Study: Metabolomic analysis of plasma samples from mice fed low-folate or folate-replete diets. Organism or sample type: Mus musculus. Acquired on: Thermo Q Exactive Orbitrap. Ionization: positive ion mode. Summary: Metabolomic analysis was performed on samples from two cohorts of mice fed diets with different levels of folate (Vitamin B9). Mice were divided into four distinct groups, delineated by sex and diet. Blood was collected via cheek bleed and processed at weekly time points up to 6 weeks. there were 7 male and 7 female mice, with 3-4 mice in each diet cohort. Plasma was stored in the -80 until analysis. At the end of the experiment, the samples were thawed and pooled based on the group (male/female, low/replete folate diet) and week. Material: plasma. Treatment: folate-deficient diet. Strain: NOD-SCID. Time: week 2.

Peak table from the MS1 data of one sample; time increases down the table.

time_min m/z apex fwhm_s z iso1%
2.76 290.269 2.6e5 20 - -
2.76 794.603 2.2e5 39 - -
2.76 84.731 1.0e5 65 - -
2.78 172.133 8.7e5 198 - -
2.78 202.103 5.5e5 19 - -
2.78 400.244 4.1e5 197 - -
2.78 202.165 2.8e5 21 - -
2.78 796.618 1.2e5 9 - -
2.80 85.065 4.2e5 9 - -
2.80 186.076 2.8e5 31 - -
2.80 888.570 2.2e5 19 - -
2.80 791.623 1.6e5 25 - -
2.80 90.290 1.6e5 19 - -
2.80 770.566 1.5e5 13 - -
2.80 154.044 9.7e4 8 - -
2.82 102.091 1.2e6 18 - -
2.82 127.039 3.0e5 11 - -
2.82 211.108 1.5e5 28 - -
2.82 229.199 1.5e5 8 - -
2.82 206.139 1.2e5 11 - -
2.82 136.101 1.2e5 14 - -
2.82 101.071 9.7e4 11 - -
2.82 84.081 8.9e4 6 - -
2.84 162.076 1.1e6 33 - -
2.84 111.055 2.7e5 32 - -
2.84 89.729 1.7e5 5 - -
2.84 157.084 1.3e5 14 - -
2.84 99.055 1.2e5 17 - -
2.84 82.065 1.0e5 19 - -
2.84 225.123 9.4e4 12 - -
2.86 226.068 5.6e5 28 - -
2.86 365.207 4.7e5 192 - -
2.86 87.175 3.3e5 7 - -
2.86 160.097 2.8e5 38 - -
2.86 246.187 2.8e5 18 - -
2.86 88.039 1.9e5 13 - -
2.86 816.640 1.6e5 6 - -
2.86 747.608 1.6e5 9 - -
2.86 271.166 1.4e5 31 - -
2.86 159.048 1.1e5 13 - -
2.88 118.086 1.2e6 185 - -
2.88 245.095 9.4e5 20 1 12
2.88 203.178 6.1e5 9 - -
2.88 202.255 6.1e5 15 - -
2.88 116.071 5.9e5 37 - -
2.88 207.124 3.0e5 165 - -
2.88 836.544 2.9e5 54 - -
2.88 135.144 2.3e5 32 - -
2.88 838.558 1.9e5 30 - -
2.88 798.597 1.6e5 23 - -
2.88 824.555 1.6e5 44 - -
2.88 434.334 1.5e5 25 - -
2.88 225.069 1.5e5 14 - -
2.88 788.661 1.3e5 31 - -
2.90 212.091 6.2e5 8 - -
2.90 135.107 3.5e5 18 - -
2.90 173.081 3.1e5 26 - -
2.90 208.155 2.7e5 28 - -
2.90 139.087 1.4e5 19 - -
2.90 92.844 1.2e5 73 - -
2.90 336.192 1.0e5 12 - -
2.90 745.557 8.9e4 8 - -
2.92 217.107 7.5e5 40 - -
2.92 202.193 4.3e5 15 - -
2.92 200.129 1.3e5 6 - -
2.92 140.082 1.3e5 38 - -
2.94 251.102 5.0e5 21 - -
2.94 206.175 4.3e5 19 - -
2.94 84.620 3.6e5 54 - -
2.94 619.163 2.2e5 26 - -
2.94 175.087 2.2e5 27 - -
2.94 820.583 1.4e5 15 - -
2.94 119.086 1.3e5 7 - -
2.94 198.112 1.3e5 75 - -
2.94 211.169 1.2e5 13 - -
2.96 212.087 3.2e5 6 - -
2.96 168.138 3.0e5 164 - -
2.96 155.082 1.6e5 18 - -
2.96 286.201 1.5e5 19 - -
2.96 283.165 1.2e5 13 - -
2.96 824.614 1.0e5 8 - -
2.98 123.091 3.1e5 18 - -
2.98 193.159 1.4e5 29 - -
2.98 127.112 1.1e5 8 - -
2.98 98.060 1.0e5 25 - -
2.98 170.081 8.8e4 9 - -
3.00 402.212 1.0e6 12 1 20
3.00 127.050 5.3e5 17 - -
3.00 204.187 4.4e5 5 - -
3.00 180.066 3.1e5 19 - -
3.00 836.411 2.8e5 37 - -
3.00 83.049 2.5e5 27 - -
3.00 80.049 2.1e5 26 - -
3.00 314.180 2.1e5 35 - -
3.00 812.672 1.9e5 8 - -
3.00 746.604 1.8e5 25 - -
3.00 199.169 1.7e5 113 - -
3.00 149.096 1.7e5 23 - -
3.00 146.060 1.3e5 23 - -
3.00 174.058 1.1e5 17 - -
